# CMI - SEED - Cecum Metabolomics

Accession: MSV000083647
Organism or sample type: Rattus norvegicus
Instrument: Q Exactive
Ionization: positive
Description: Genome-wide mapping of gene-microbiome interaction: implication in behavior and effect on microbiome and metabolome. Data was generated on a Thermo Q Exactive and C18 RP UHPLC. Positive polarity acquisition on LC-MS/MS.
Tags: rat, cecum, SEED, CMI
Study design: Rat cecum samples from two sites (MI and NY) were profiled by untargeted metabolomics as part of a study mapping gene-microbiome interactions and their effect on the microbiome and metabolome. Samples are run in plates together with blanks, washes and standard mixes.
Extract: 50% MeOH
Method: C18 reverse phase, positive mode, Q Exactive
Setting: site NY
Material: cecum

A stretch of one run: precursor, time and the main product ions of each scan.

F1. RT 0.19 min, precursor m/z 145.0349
m/z,интенсивность
84.960,27.8
97.008,7.8
103.956,1.4
104.009,2.1
120.981,1.5
121.966,12.3
122.019,100.0
126.956,2.5

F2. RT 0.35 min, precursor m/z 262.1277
m/z,интенсивность
72.081,33.7
84.081,73.2
85.028,37.5
86.096,36.5
97.028,43.4
130.086,38.0
180.065,42.8
216.123,62.5
244.118,53.5
262.130,100.0

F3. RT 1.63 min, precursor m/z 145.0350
m/z,интенсивность
62.929,1.7
78.997,1.7
84.960,20.8
97.007,8.9
102.970,2.5
104.008,2.6
121.966,11.8
122.019,100.0
126.956,1.2
145.035,1.5

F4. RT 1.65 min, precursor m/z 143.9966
m/z,интенсивность
60.987,1.8
78.997,5.2
84.960,100.0
97.007,12.2
102.013,2.1
102.970,18.1
120.023,38.6
120.981,4.3
121.966,6.3
122.019,45.0

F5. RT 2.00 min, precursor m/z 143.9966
m/z,интенсивность
60.987,2.0
78.997,2.5
84.960,100.0
97.007,18.4
102.013,7.4
102.970,17.6
120.023,58.1
120.981,6.1
121.966,10.4
122.019,58.8

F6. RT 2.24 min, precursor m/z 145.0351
m/z,интенсивность
62.929,2.2
84.960,16.9
97.008,7.0
102.970,2.2
103.955,2.1
104.008,1.5
121.966,20.7
122.019,100.0
123.023,1.5

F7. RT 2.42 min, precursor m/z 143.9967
m/z,интенсивность
62.929,2.3
78.997,7.4
84.960,100.0
97.007,19.3
102.013,6.9
102.970,14.3
120.023,63.1
120.981,2.7
121.966,19.0
122.019,68.3

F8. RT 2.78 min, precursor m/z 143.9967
m/z,интенсивность
84.960,100.0
97.008,25.5
102.013,8.7
102.970,15.7
120.023,82.9
120.965,5.4
120.981,6.5
121.027,3.8
121.966,32.4
122.019,85.4

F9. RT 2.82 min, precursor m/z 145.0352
m/z,интенсивность
62.929,4.1
84.960,13.0
97.008,7.5
102.970,1.7
103.956,3.6
104.009,1.6
117.070,1.6
121.966,29.1
122.019,100.0
145.035,1.5

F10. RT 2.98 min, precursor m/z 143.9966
m/z,интенсивность
56.965,2.7
62.929,3.7
78.997,7.4
84.960,100.0
97.008,24.6
102.012,6.6
102.970,19.9
120.023,80.2
121.966,39.8
122.019,89.7

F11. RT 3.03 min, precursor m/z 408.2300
m/z,интенсивность
59.948,19.3
86.096,46.8
108.867,26.6
188.976,33.1
246.978,25.4
408.233,100.0

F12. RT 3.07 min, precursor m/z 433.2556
m/z,интенсивность
56.022,3.2
70.065,4.3
124.953,3.8
415.245,35.3
433.256,100.0
